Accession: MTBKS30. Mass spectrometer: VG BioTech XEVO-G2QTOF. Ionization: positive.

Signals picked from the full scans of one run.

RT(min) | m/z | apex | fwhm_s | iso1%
7.43 | 143.034 | 1.3e2 | 3 | -
7.44 | 465.222 | 3.0e2 | 3 | -
7.44 | 163.035 | 1.9e2 | 4 | -
7.44 | 130.010 | 1.8e2 | 2 | -
7.44 | 182.960 | 1.4e2 | 5 | -
7.44 | 1120.097 | 1.8e2 | 5 | -
7.44 | 178.050 | 1.3e2 | 3 | -
7.44 | 199.170 | 1.2e2 | 4 | -
7.45 | 1119.866 | 1.8e2 | 5 | -
7.45 | 178.061 | 1.7e2 | 3 | -
7.46 | 896.701 | 1.7e2 | 3 | -
7.46 | 169.975 | 1.5e2 | 5 | -
7.46 | 1120.117 | 2.5e2 | 3 | -
7.46 | 293.212 | 1.6e2 | 2 | -
7.46 | 195.995 | 1.3e2 | 5 | -
7.46 | 1120.345 | 1.2e2 | 3 | -
7.47 | 1006.848 | 1.2e2 | 4 | -
7.48 | 1119.845 | 1.8e2 | 3 | -
7.48 | 167.996 | 1.2e2 | 3 | -
7.50 | 387.178 | 3.6e2 | 4 | -
7.50 | 425.132 | 1.6e2 | 3 | -
7.50 | 1119.604 | 1.4e2 | 5 | -
7.50 | 94.045 | 1.4e2 | 4 | -
7.50 | 251.208 | 1.2e2 | 3 | -
7.50 | 102.012 | 1.2e2 | 8 | -
7.50 | 449.241 | 1.2e2 | 3 | -
7.51 | 91.500 | 1.3e2 | 4 | -
7.51 | 112.517 | 1.9e2 | 3 | -
7.51 | 432.234 | 1.5e2 | 5 | -
7.51 | 224.165 | 2.9e2 | 5 | -
7.51 | 1007.324 | 1.8e2 | 2 | -
7.51 | 293.206 | 1.4e2 | 5 | -
7.52 | 186.956 | 1.6e2 | 7 | -
7.52 | 113.015 | 2.1e2 | 2 | -
7.53 | 905.898 | 1.5e2 | 2 | -
7.53 | 224.162 | 3.4e2 | 6 | 26
7.53 | 149.928 | 1.3e2 | 3 | -
7.53 | 1007.074 | 1.4e2 | 7 | -
7.53 | 148.061 | 1.3e2 | 2 | -
7.54 | 90.505 | 2.8e2 | 2 | -
7.54 | 182.959 | 1.3e2 | 1 | -
7.54 | 90.508 | 3.1e2 | 2 | -
7.55 | 186.959 | 1.2e2 | 1 | -
7.55 | 199.169 | 1.2e2 | 2 | -
7.56 | 130.007 | 3.2e2 | 2 | -
7.56 | 580.311 | 1.6e2 | 2 | -
7.56 | 128.950 | 2.3e2 | 3 | -
7.56 | 91.504 | 1.7e2 | 2 | -
7.57 | 130.966 | 1.2e2 | 2 | -
7.57 | 156.986 | 1.3e2 | 2 | -
7.57 | 188.950 | 1.6e2 | 2 | -
7.57 | 163.041 | 1.6e2 | 3 | -
7.57 | 171.149 | 1.2e2 | 2 | -
7.58 | 905.869 | 1.2e2 | 2 | -
7.58 | 307.169 | 1.1e2 | 1 | -
7.59 | 224.165 | 3.4e2 | 4 | -
7.59 | 188.955 | 2.2e2 | 1 | -
7.59 | 197.150 | 1.2e2 | 3 | -
7.60 | 1007.318 | 1.3e2 | 2 | -
7.60 | 242.282 | 1.3e2 | 6 | -
7.61 | 199.170 | 1.5e2 | 1 | -
7.61 | 143.037 | 1.4e2 | 7 | -
7.61 | 130.008 | 3.2e2 | 3 | -
7.61 | 153.126 | 2.5e2 | 3 | -
7.61 | 185.154 | 1.5e2 | 4 | -
7.61 | 90.505 | 2.8e2 | 1 | -
7.62 | 269.213 | 1.9e2 | 2 | -
7.62 | 190.959 | 2.2e2 | 1 | -
7.62 | 130.050 | 1.4e2 | 7 | -
7.63 | 224.170 | 2.5e2 | 5 | -
7.63 | 156.988 | 2.1e2 | 2 | -
7.63 | 251.197 | 1.7e2 | 3 | -
7.63 | 153.130 | 1.7e2 | 1 | -
7.63 | 91.502 | 1.5e2 | 3 | -
7.63 | 151.035 | 1.3e2 | 7 | -
7.64 | 163.036 | 2.5e2 | 4 | -
7.64 | 171.990 | 1.4e2 | 4 | -
7.64 | 143.041 | 1.4e2 | 2 | -
7.64 | 142.121 | 1.6e2 | 3 | -
7.64 | 1007.089 | 1.3e2 | 1 | -
7.65 | 295.222 | 1.9e2 | 2 | -
7.65 | 149.132 | 1.4e2 | 3 | -
7.65 | 1006.820 | 1.3e2 | 5 | -
7.65 | 169.977 | 2.0e2 | 4 | -
7.65 | 148.061 | 1.6e2 | 6 | -
7.67 | 141.982 | 2.2e2 | 3 | -
7.67 | 186.979 | 2.2e2 | 3 | -
7.67 | 102.033 | 1.7e2 | 4 | -
7.67 | 130.964 | 1.6e2 | 3 | -
7.68 | 211.168 | 1.4e2 | 2 | -
7.68 | 161.131 | 1.2e2 | 6 | -
7.68 | 110.019 | 2.0e2 | 8 | -
7.68 | 112.518 | 1.8e2 | 8 | -
7.68 | 102.014 | 1.2e2 | 3 | -
7.69 | 163.040 | 2.2e2 | 4 | -
7.69 | 213.186 | 1.2e2 | 2 | -
7.70 | 111.517 | 1.2e2 | 5 | -
7.71 | 184.986 | 4.2e2 | 11 | -
7.71 | 405.240 | 2.3e2 | 3 | -
7.71 | 449.233 | 2.0e2 | 3 | -
7.71 | 308.616 | 1.8e2 | 4 | -
7.71 | 543.701 | 1.4e2 | 2 | -
7.71 | 1060.369 | 1.3e2 | 3 | -
7.71 | 550.152 | 3.6e2 | 4 | -
7.71 | 224.164 | 2.8e2 | 7 | -
7.71 | 556.254 | 2.4e2 | 3 | -
7.71 | 529.237 | 1.3e2 | 4 | -
7.72 | 529.227 | 4.2e2 | 5 | -
7.72 | 316.101 | 3.5e2 | 3 | 23
7.72 | 552.227 | 3.3e2 | 3 | -
7.72 | 305.572 | 2.7e2 | 4 | -
7.72 | 528.216 | 2.6e2 | 4 | -
7.72 | 514.198 | 2.5e2 | 2 | -
7.72 | 346.598 | 1.5e2 | 5 | -
7.72 | 128.953 | 1.4e2 | 3 | -
7.72 | 594.196 | 1.2e2 | 6 | -
7.72 | 163.034 | 1.2e2 | 4 | -
7.74 | 324.088 | 3.4e2 | 4 | -
7.74 | 455.282 | 3.0e2 | 3 | -
7.74 | 494.178 | 2.3e2 | 2 | -
7.74 | 197.155 | 1.9e2 | 2 | -
7.74 | 305.079 | 1.8e2 | 5 | -
7.74 | 328.631 | 1.8e2 | 3 | -
7.74 | 293.210 | 1.2e2 | 4 | -
7.74 | 308.112 | 3.7e2 | 3 | -
7.74 | 530.305 | 1.3e2 | 3 | -
7.75 | 325.591 | 3.1e2 | 4 | -
7.75 | 90.505 | 2.5e2 | 4 | -
7.75 | 199.167 | 1.6e2 | 5 | -
7.75 | 345.608 | 1.3e2 | 5 | -
7.76 | 224.161 | 3.9e2 | 6 | -
7.76 | 90.508 | 2.9e2 | 4 | -
7.76 | 128.949 | 1.8e2 | 3 | -
7.78 | 188.958 | 1.7e2 | 12 | -
7.78 | 224.166 | 4.0e2 | 3 | -
7.78 | 130.048 | 1.4e2 | 2 | -
7.78 | 102.012 | 1.2e2 | 8 | -
7.79 | 153.125 | 1.8e2 | 5 | -
7.79 | 130.006 | 2.5e2 | 5 | -
7.79 | 325.081 | 2.0e2 | 2 | -
7.80 | 190.959 | 2.0e2 | 4 | -
7.83 | 112.519 | 1.7e2 | 3 | -
7.83 | 449.114 | 1.4e2 | 5 | -
7.83 | 512.200 | 1.9e2 | 1 | -
7.83 | 156.991 | 1.8e2 | 3 | -
7.83 | 89.507 | 1.2e2 | 6 | -
7.84 | 94.045 | 2.0e2 | 5 | -
7.84 | 190.952 | 1.2e2 | 3 | -
7.84 | 111.520 | 3.6e2 | 5 | -
7.84 | 171.147 | 1.5e2 | 2 | -
7.84 | 182.963 | 1.3e2 | 2 | -
7.85 | 163.039 | 2.6e2 | 7 | -
7.85 | 142.124 | 1.9e2 | 3 | -
7.85 | 186.984 | 1.5e2 | 2 | -
7.85 | 251.205 | 1.4e2 | 3 | -
7.86 | 171.150 | 1.2e2 | 1 | -
7.86 | 511.187 | 1.7e2 | 3 | -
7.86 | 147.930 | 1.6e2 | 3 | -
7.87 | 158.965 | 2.6e2 | 3 | -
7.87 | 281.247 | 2.6e2 | 1 | -
7.87 | 181.159 | 1.7e2 | 3 | -
7.87 | 318.299 | 4.1e2 | 2 | -
7.87 | 186.981 | 2.4e2 | 2 | -
7.87 | 184.983 | 3.6e2 | 1 | -
7.87 | 141.957 | 1.4e2 | 2 | -
7.88 | 149.931 | 2.0e2 | 3 | -
7.88 | 128.952 | 1.4e2 | 3 | -
7.89 | 141.982 | 2.1e2 | 2 | -
7.89 | 91.502 | 1.7e2 | 2 | -
7.90 | 186.957 | 1.6e2 | 4 | -
7.90 | 213.185 | 1.3e2 | 4 | -
7.90 | 186.982 | 2.7e2 | 2 | -
7.90 | 195.993 | 1.4e2 | 3 | -
7.90 | 102.035 | 1.2e2 | 5 | -
7.91 | 102.011 | 1.8e2 | 3 | -
7.91 | 90.505 | 3.7e2 | 2 | -
7.91 | 223.988 | 2.2e2 | 2 | -
7.91 | 182.958 | 1.3e2 | 2 | -
7.91 | 151.034 | 1.6e2 | 2 | -
7.91 | 131.533 | 1.2e2 | 3 | -
7.92 | 269.219 | 2.8e2 | 2 | -
7.92 | 199.170 | 1.9e2 | 6 | -
7.92 | 163.040 | 1.8e2 | 1 | -
7.92 | 449.103 | 1.7e2 | 3 | -
7.92 | 295.228 | 1.5e2 | 3 | -
7.93 | 110.020 | 2.2e2 | 5 | -
7.93 | 149.932 | 1.4e2 | 2 | -
7.93 | 90.507 | 2.9e2 | 3 | -
7.93 | 142.119 | 1.6e2 | 1 | -
7.93 | 182.962 | 1.8e2 | 3 | -
7.93 | 85.076 | 1.3e2 | 3 | -
7.93 | 197.151 | 1.2e2 | 2 | -
7.94 | 156.991 | 1.6e2 | 6 | -
7.95 | 140.992 | 1.2e2 | 2 | -
7.95 | 171.992 | 1.2e2 | 2 | -
7.95 | 223.987 | 2.7e2 | 2 | -
7.95 | 110.016 | 1.8e2 | 3 | -
7.96 | 1000.316 | 1.3e2 | 1 | -
7.97 | 186.979 | 1.4e2 | 4 | -
7.97 | 141.980 | 1.3e2 | 4 | -
7.99 | 182.963 | 1.7e2 | 6 | -
7.99 | 153.130 | 1.7e2 | 4 | -
8.00 | 149.930 | 1.7e2 | 3 | -
8.00 | 225.188 | 1.5e2 | 4 | -
8.00 | 147.932 | 1.3e2 | 3 | -
8.00 | 94.045 | 2.2e2 | 4 | -
8.00 | 113.017 | 1.9e2 | 4 | -
8.00 | 295.229 | 1.7e2 | 1 | -
8.00 | 251.200 | 1.2e2 | 4 | -
8.01 | 199.171 | 1.8e2 | 1 | -
8.01 | 188.962 | 1.7e2 | 1 | -
8.02 | 130.965 | 1.5e2 | 1 | -
8.02 | 130.050 | 2.0e2 | 7 | -
8.02 | 142.123 | 1.8e2 | 2 | -
8.03 | 111.522 | 3.1e2 | 1 | -
8.03 | 279.228 | 1.3e2 | 5 | -
8.03 | 281.241 | 2.5e2 | 2 | -
8.03 | 140.993 | 1.3e2 | 1 | -
8.03 | 149.933 | 1.2e2 | 4 | -
8.04 | 111.520 | 3.2e2 | 1 | -
8.04 | 188.954 | 1.5e2 | 4 | -
8.04 | 223.985 | 1.8e2 | 1 | -
8.04 | 160.096 | 1.3e2 | 2 | -
8.05 | 186.958 | 1.5e2 | 2 | -
8.05 | 158.959 | 3.7e2 | 3 | -
8.05 | 171.145 | 1.3e2 | 2 | -
8.05 | 128.949 | 1.8e2 | 1 | -
8.05 | 195.993 | 1.4e2 | 4 | -
8.07 | 113.015 | 2.5e2 | 2 | -
8.07 | 163.038 | 2.5e2 | 2 | -
8.07 | 153.129 | 1.4e2 | 7 | -
8.07 | 295.231 | 1.2e2 | 3 | -
8.07 | 169.978 | 1.9e2 | 5 | -
8.08 | 153.124 | 1.4e2 | 4 | -
8.08 | 213.184 | 2.1e2 | 3 | -
8.08 | 156.991 | 2.0e2 | 4 | -
8.08 | 91.503 | 1.8e2 | 8 | -
8.08 | 140.997 | 1.7e2 | 2 | -
8.09 | 190.959 | 1.7e2 | 9 | -
8.09 | 158.962 | 3.4e2 | 4 | -
8.09 | 110.020 | 2.4e2 | 2 | -
8.10 | 491.240 | 1.3e2 | 2 | -
8.10 | 186.980 | 2.9e2 | 3 | -
8.10 | 112.518 | 2.1e2 | 2 | -
8.10 | 223.986 | 1.3e2 | 2 | -
8.11 | 547.212 | 1.4e2 | 2 | -
8.11 | 554.325 | 1.2e2 | 2 | -
8.11 | 148.059 | 1.7e2 | 4 | -
8.11 | 129.125 | 1.4e2 | 3 | -
8.12 | 111.521 | 4.0e2 | 2 | -
8.12 | 431.223 | 2.4e2 | 3 | -
8.12 | 140.994 | 2.0e2 | 6 | -
8.12 | 142.121 | 1.5e2 | 3 | -
8.12 | 293.214 | 1.3e2 | 2 | -
8.12 | 431.217 | 2.0e2 | 3 | -
8.12 | 129.129 | 1.5e2 | 3 | -
8.12 | 109.520 | 1.3e2 | 2 | -
8.13 | 131.533 | 1.4e2 | 4 | -
8.13 | 209.183 | 1.3e2 | 2 | -
8.13 | 269.212 | 1.3e2 | 4 | -
8.13 | 184.981 | 3.9e2 | 5 | -
8.13 | 186.980 | 1.6e2 | 3 | -
8.13 | 188.961 | 1.5e2 | 1 | -
8.16 | 112.518 | 2.8e2 | 2 | -
8.16 | 110.019 | 2.2e2 | 4 | -
8.16 | 141.979 | 1.4e2 | 3 | -
8.17 | 225.190 | 1.2e2 | 3 | -
8.17 | 284.911 | 1.2e2 | 3 | -
8.17 | 111.517 | 1.4e2 | 2 | -
8.18 | 297.243 | 1.4e2 | 4 | -
8.18 | 251.200 | 1.8e2 | 4 | -
8.18 | 113.017 | 1.6e2 | 2 | -
8.18 | 279.227 | 1.3e2 | 2 | -
8.18 | 226.179 | 1.2e2 | 4 | -
8.20 | 91.502 | 1.9e2 | 2 | -
8.20 | 128.950 | 1.2e2 | 3 | -
8.21 | 223.990 | 2.1e2 | 6 | -
8.22 | 182.961 | 1.6e2 | 2 | -
8.22 | 141.982 | 1.8e2 | 1 | -
8.22 | 199.173 | 1.5e2 | 1 | -
8.22 | 149.927 | 1.5e2 | 3 | -
8.23 | 279.229 | 1.6e2 | 1 | -
8.23 | 113.014 | 1.5e2 | 2 | -
8.23 | 186.983 | 1.5e2 | 4 | -
8.23 | 269.210 | 1.4e2 | 2 | -
8.24 | 293.213 | 1.2e2 | 3 | -
8.24 | 110.020 | 2.0e2 | 3 | -
8.24 | 188.956 | 2.0e2 | 3 | -
8.24 | 153.126 | 1.3e2 | 4 | -
8.24 | 143.039 | 1.3e2 | 2 | -
8.25 | 112.518 | 2.6e2 | 7 | -
8.26 | 158.963 | 3.1e2 | 6 | -
8.26 | 90.508 | 1.8e2 | 1 | -
8.26 | 158.960 | 3.5e2 | 7 | -
8.26 | 111.522 | 3.4e2 | 4 | -
8.26 | 158.004 | 2.3e2 | 3 | -
8.26 | 186.979 | 1.7e2 | 2 | -
8.27 | 293.208 | 1.2e2 | 2 | -
8.27 | 130.008 | 2.0e2 | 3 | -
8.27 | 381.071 | 1.2e2 | 2 | -
8.28 | 113.017 | 2.2e2 | 7 | -
8.28 | 130.048 | 1.9e2 | 2 | -
8.28 | 297.239 | 2.1e2 | 2 | -
8.29 | 151.037 | 1.9e2 | 5 | -
8.29 | 149.933 | 1.6e2 | 6 | -
8.29 | 188.955 | 2.3e2 | 4 | -
8.29 | 295.224 | 1.7e2 | 1 | -
8.29 | 147.932 | 1.6e2 | 2 | -
8.30 | 130.006 | 1.8e2 | 1 | -
8.30 | 223.992 | 1.7e2 | 4 | -
8.30 | 293.213 | 1.3e2 | 4 | -
8.30 | 128.951 | 1.2e2 | 6 | -
8.30 | 142.119 | 1.2e2 | 4 | -
8.30 | 184.990 | 2.7e2 | 3 | -
8.30 | 227.200 | 1.7e2 | 3 | -
8.31 | 163.039 | 2.3e2 | 6 | -
8.31 | 110.020 | 1.8e2 | 3 | -
8.31 | 199.172 | 1.4e2 | 5 | -
8.31 | 130.965 | 1.3e2 | 6 | -
8.32 | 111.117 | 1.6e2 | 5 | -
8.32 | 188.959 | 1.3e2 | 5 | -
8.34 | 281.248 | 3.3e2 | 3 | -
8.34 | 130.008 | 2.2e2 | 4 | -
8.34 | 335.198 | 1.4e2 | 6 | -
8.34 | 113.102 | 1.4e2 | 4 | -
8.34 | 158.004 | 2.8e2 | 2 | -
8.34 | 94.045 | 2.2e2 | 3 | -
8.34 | 140.996 | 1.7e2 | 5 | -
8.34 | 102.011 | 1.6e2 | 3 | -
8.34 | 195.175 | 1.2e2 | 3 | -
8.35 | 297.240 | 1.5e2 | 3 | -
8.36 | 90.504 | 4.1e2 | 6 | -
8.36 | 335.258 | 3.7e2 | 3 | -
8.36 | 111.518 | 2.4e2 | 3 | -
8.36 | 147.929 | 1.8e2 | 1 | -
8.36 | 186.977 | 1.5e2 | 2 | -
8.36 | 186.956 | 1.2e2 | 1 | -
8.36 | 113.015 | 3.0e2 | 3 | -
8.36 | 211.166 | 1.3e2 | 2 | -
8.37 | 185.155 | 1.7e2 | 2 | -
8.37 | 251.164 | 1.6e2 | 2 | -
8.37 | 225.182 | 1.2e2 | 1 | -
8.37 | 169.978 | 1.1e2 | 5 | -
8.38 | 148.060 | 1.7e2 | 2 | -
8.38 | 443.312 | 1.7e2 | 1 | -
8.38 | 142.126 | 1.2e2 | 1 | -
8.38 | 113.019 | 2.0e2 | 1 | -
8.38 | 171.146 | 1.4e2 | 3 | -
8.38 | 169.974 | 1.3e2 | 3 | -
8.39 | 141.983 | 2.3e2 | 1 | -
8.39 | 158.959 | 2.8e2 | 1 | -
8.39 | 131.533 | 1.7e2 | 4 | -
8.39 | 165.980 | 1.4e2 | 2 | -
8.40 | 91.501 | 1.4e2 | 1 | -
8.40 | 353.269 | 2.4e2 | 2 | -
8.40 | 149.931 | 2.0e2 | 3 | -
8.40 | 156.988 | 1.8e2 | 1 | -
8.40 | 251.202 | 1.6e2 | 1 | -
8.40 | 182.961 | 1.6e2 | 1 | -
8.40 | 367.151 | 1.4e2 | 2 | -
8.41 | 335.258 | 3.9e2 | 5 | -
8.41 | 223.988 | 1.6e2 | 2 | -
8.41 | 147.929 | 1.4e2 | 4 | -
8.41 | 160.097 | 1.3e2 | 3 | -
8.41 | 188.953 | 1.2e2 | 2 | -
8.41 | 171.149 | 1.4e2 | 2 | -
8.41 | 156.992 | 1.2e2 | 1 | -
8.41 | 251.136 | 1.2e2 | 2 | -
8.42 | 139.985 | 2.8e2 | 5 | -
8.42 | 113.016 | 2.5e2 | 5 | -
8.43 | 163.038 | 2.9e2 | 6 | -
8.43 | 281.248 | 2.4e2 | 1 | -
8.43 | 130.007 | 2.4e2 | 3 | -
8.43 | 153.130 | 1.7e2 | 3 | -
8.43 | 141.986 | 1.4e2 | 2 | -
8.43 | 295.224 | 1.3e2 | 2 | -
8.44 | 165.983 | 1.6e2 | 2 | -
8.44 | 342.298 | 1.3e2 | 2 | -
8.44 | 131.532 | 1.9e2 | 2 | -
8.44 | 130.049 | 1.8e2 | 3 | -
8.44 | 90.505 | 3.7e2 | 7 | -
8.44 | 335.210 | 1.6e2 | 1 | -
8.45 | 213.186 | 1.6e2 | 2 | -
8.45 | 158.961 | 3.6e2 | 4 | -
8.45 | 225.166 | 1.9e2 | 1 | -
8.45 | 227.199 | 1.4e2 | 3 | -
8.45 | 129.055 | 1.3e2 | 2 | -
8.46 | 281.251 | 2.8e2 | 2 | -
8.46 | 223.993 | 1.3e2 | 2 | -
8.46 | 139.988 | 3.5e2 | 7 | -
8.46 | 153.125 | 1.7e2 | 2 | -
8.46 | 223.990 | 1.6e2 | 2 | -
8.48 | 279.231 | 3.3e2 | 9 | -
8.48 | 355.097 | 1.3e2 | 1 | -
8.49 | 281.246 | 3.5e2 | 3 | -
8.49 | 476.272 | 1.4e2 | 3 | -
8.51 | 111.521 | 3.5e2 | 9 | -
8.51 | 295.228 | 2.1e2 | 3 | -
8.51 | 188.955 | 2.0e2 | 4 | -
8.51 | 94.045 | 1.7e2 | 4 | -
